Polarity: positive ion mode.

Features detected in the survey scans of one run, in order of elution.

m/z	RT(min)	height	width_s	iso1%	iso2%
109.969	12.80	1.4e1	7	-	-
281.050	12.80	9.1e0	14	-	-
102.007	12.80	8.1e0	9	-	-
125.962	12.80	8.1e0	10	-	-
110.972	12.80	3.0e0	6	-	-
149.938	12.82	1.3e1	6	-	-
313.904	12.82	9.1e0	6	-	-
179.065	12.82	5.1e0	8	-	-
141.988	12.84	1.6e1	10	-	-
137.966	12.86	1.7e1	32	-	-
149.931	12.86	1.1e1	18	-	-
153.965	12.86	9.1e0	7	-	-
391.817	12.86	4.1e0	8	-	-
158.965	12.89	2.0e1	10	-	-
293.890	12.89	1.7e1	8	-	-
241.887	12.91	1.5e1	14	-	-
185.920	12.91	1.1e1	9	-	-
484.396	12.91	4.1e0	9	-	-
119.958	12.92	1.2e1	12	-	-
153.126	12.92	1.0e1	14	-	-
141.961	12.94	2.6e1	12	-	-
245.884	12.94	2.2e1	13	-	-
171.148	12.94	7.0e0	9	-	-
102.507	12.96	1.3e1	19	-	-
112.519	12.96	1.0e1	7	-	-
295.891	12.96	9.1e0	12	-	-
102.967	12.96	4.1e0	11	-	-
101.624	12.99	3.0e0	5	-	-
101.069	13.01	2.2e1	11	-	-
250.864	13.01	2.1e1	10	-	-
274.900	13.01	5.1e0	13	-	-
144.968	13.03	1.1e1	6	-	-
281.048	13.03	7.1e0	10	-	-
133.972	13.04	2.4e1	8	-	-
297.079	13.04	1.5e1	7	-	-
283.856	13.04	5.1e0	11	-	-
161.970	13.04	5.1e0	5	-	-
139.986	13.06	2.6e1	6	-	-
109.967	13.06	9.1e0	10	-	-
106.906	13.06	7.1e0	6	-	-
244.884	13.06	7.1e0	10	-	-
142.949	13.06	4.1e0	9	-	-
158.962	13.08	1.6e1	23	-	-
102.088	13.08	1.2e1	21	-	-
154.968	13.08	9.1e0	12	-	-
183.919	13.09	5.1e0	9	-	-
179.069	13.11	9.1e0	13	-	-
147.930	13.13	1.0e1	10	-	-
746.536	13.13	8.1e0	6	-	-
100.962	13.14	1.8e1	5	-	-
313.907	13.14	1.1e1	10	-	-
153.127	13.14	1.1e1	5	-	-
108.516	13.14	9.1e0	7	-	-
281.055	13.16	9.1e0	6	-	-
184.921	13.16	8.1e0	6	-	-
149.021	13.18	9.1e0	7	-	-
528.404	13.18	5.5e0	9	-	-
314.908	13.18	4.1e0	9	-	-
141.959	13.20	2.6e1	8	-	-
142.989	13.20	2.3e1	18	-	-
116.975	13.20	5.1e0	7	-	-
410.338	13.20	5.1e0	9	-	-
126.962	13.20	4.5e0	8	-	-
113.967	13.21	2.9e1	9	-	-
614.474	13.21	9.1e0	6	-	-
391.273	13.23	1.1e1	12	-	-
144.966	13.25	6.7e0	7	-	-
185.921	13.26	9.1e0	8	-	-
118.961	13.26	7.1e0	13	-	-
181.924	13.26	6.1e0	7	-	-
314.908	13.26	4.1e0	9	-	-
135.971	13.28	2.0e1	16	-	-
245.881	13.28	1.8e1	8	-	-
102.133	13.28	5.1e0	11	-	-
223.987	13.30	1.1e1	4	-	-
672.545	13.30	6.1e0	5	-	-
659.520	13.30	6.1e0	8	-	-
703.548	13.31	6.1e0	9	-	-
112.957	13.31	5.1e0	8	-	-
100.380	13.31	5.1e0	9	-	-
353.258	13.33	1.2e1	6	-	-
187.927	13.33	1.2e1	10	-	-
141.988	13.35	1.5e1	11	-	-
114.961	13.35	9.1e0	10	-	-
147.950	13.38	1.5e1	12	-	-
100.129	13.38	5.1e0	7	-	-
241.882	13.40	1.8e1	14	-	-
144.984	13.40	1.2e1	10	-	-
116.968	13.40	8.1e0	8	-	-
468.404	13.40	6.1e0	10	-	-
141.958	13.42	2.2e1	38	-	-
112.515	13.42	1.0e1	24	-	-
100.292	13.42	4.1e0	12	-	-
135.969	13.43	2.1e1	22	-	-
250.866	13.43	1.8e1	15	-	-
137.963	13.43	1.3e1	17	-	-
124.963	13.43	8.1e0	11	-	-
156.988	13.43	6.1e0	8	-	-
291.885	13.45	1.3e1	10	-	-
109.966	13.45	5.1e0	13	-	-
103.960	13.47	1.0e1	11	-	-
329.151	13.47	7.4e0	4	-	-
245.881	13.48	2.1e1	6	-	-
403.236	13.48	1.4e1	8	-	-
187.921	13.48	9.1e0	10	-	-
410.343	13.48	6.1e0	7	-	-
1253.577	13.48	3.0e0	10	-	-
747.559	13.50	1.6e1	8	-	-
223.990	13.52	1.3e1	17	-	-
100.321	13.52	6.3e0	7	-	-
281.054	13.52	6.1e0	7	-	-
102.507	13.54	1.4e1	21	-	-
483.393	13.54	5.1e0	5	-	-
223.059	13.54	5.1e0	6	-	-
118.963	13.54	4.1e0	6	-	-
100.463	13.55	7.1e0	9	-	-
184.923	13.55	6.1e0	8	-	-
527.431	13.57	7.1e0	9	-	-
183.925	13.59	8.1e0	5	-	-
263.895	13.59	6.1e0	8	-	-
102.128	13.59	4.1e0	9	-	-
293.886	13.60	1.2e1	8	-	-
614.487	13.62	2.7e1	17	-	-
615.505	13.62	9.1e0	7	-	-
597.463	13.62	5.1e0	7	-	-
128.033	13.64	1.3e1	4	-	-
102.967	13.64	7.1e0	18	-	-
179.069	13.64	6.1e0	5	-	-
283.269	13.65	1.1e1	6	-	-
147.954	13.65	1.0e1	4	-	-
730.544	13.65	7.1e0	4	-	-
761.617	13.65	5.1e0	5	-	-
137.965	13.67	1.2e1	14	-	-
161.975	13.67	8.1e0	6	-	-
628.508	13.67	5.1e0	9	-	-
142.990	13.69	2.0e1	29	-	-
156.990	13.69	8.1e0	9	-	-
114.954	13.71	1.1e1	6	-	-
729.540	13.71	9.1e0	11	-	-
284.910	13.74	1.5e1	7	-	-
111.519	13.74	1.4e1	20	-	-
791.593	13.74	1.3e1	9	-	-
108.515	13.74	1.1e1	10	-	-
834.617	13.74	1.0e1	8	-	-
707.500	13.74	8.1e0	8	-	-
398.330	13.74	6.1e0	7	-	-
186.982	13.76	2.1e1	9	-	-
144.967	13.76	8.1e0	10	-	-
751.518	13.76	7.1e0	8	-	-
267.268	13.77	1.0e1	6	-	-
184.924	13.77	9.1e0	5	-	-
716.562	13.79	1.8e1	15	-	-
147.928	13.79	1.3e1	11	-	-
791.585	13.79	8.1e0	5	-	-
101.071	13.81	2.7e1	92	-	-
135.970	13.81	1.2e1	6	-	-
550.427	13.81	6.1e0	10	-	-
438.373	13.82	1.3e1	10	-	-
124.960	13.82	6.1e0	11	-	-
297.085	13.84	1.1e1	7	-	-
187.921	13.84	1.0e1	8	-	-
282.285	13.86	1.1e1	7	-	-
183.967	13.86	1.1e1	11	-	-
452.392	13.86	9.1e0	7	-	-
641.483	13.88	1.7e1	19	-	-
283.260	13.88	1.1e1	16	-	-
149.024	13.88	9.1e0	6	-	-
135.973	13.89	1.1e1	15	-	-
184.927	13.89	8.1e0	9	-	-
103.961	13.89	8.1e0	21	-	-
484.392	13.89	7.1e0	10	-	-
542.434	13.89	5.1e0	11	-	-
112.015	13.91	2.9e1	11	-	-
584.476	13.91	7.1e0	8	-	-
149.934	13.93	1.5e1	22	-	-
366.322	13.94	8.1e0	7	-	-
272.885	13.94	4.1e0	8	-	-
553.429	13.96	1.6e1	7	-	-
655.281	13.98	2.2e1	16	-	-
183.928	13.98	5.1e0	5	-	-
751.497	13.98	4.1e0	9	-	-
509.411	13.99	1.1e1	7	-	-
454.363	13.99	8.1e0	7	-	-
179.070	13.99	6.1e0	10	-	-
102.125	13.99	4.1e0	10	-	-
747.553	14.01	2.3e1	7	-	-
540.449	14.01	1.7e1	6	-	-
496.420	14.01	1.4e1	13	-	-
137.962	14.01	1.2e1	14	-	-
509.197	14.01	9.1e0	7	-	-
260.023	14.03	9.1e0	6	-	-
729.536	14.03	8.1e0	10	-	-
149.045	14.05	1.7e1	5	-	-
183.923	14.05	7.1e0	6	-	-
106.905	14.05	5.1e0	8	-	-
452.398	14.06	1.5e1	5	-	-
760.585	14.06	1.3e1	8	-	-
267.272	14.06	6.1e0	16	-	-
293.879	14.08	9.1e0	10	-	-
509.395	14.08	8.1e0	11	-	-
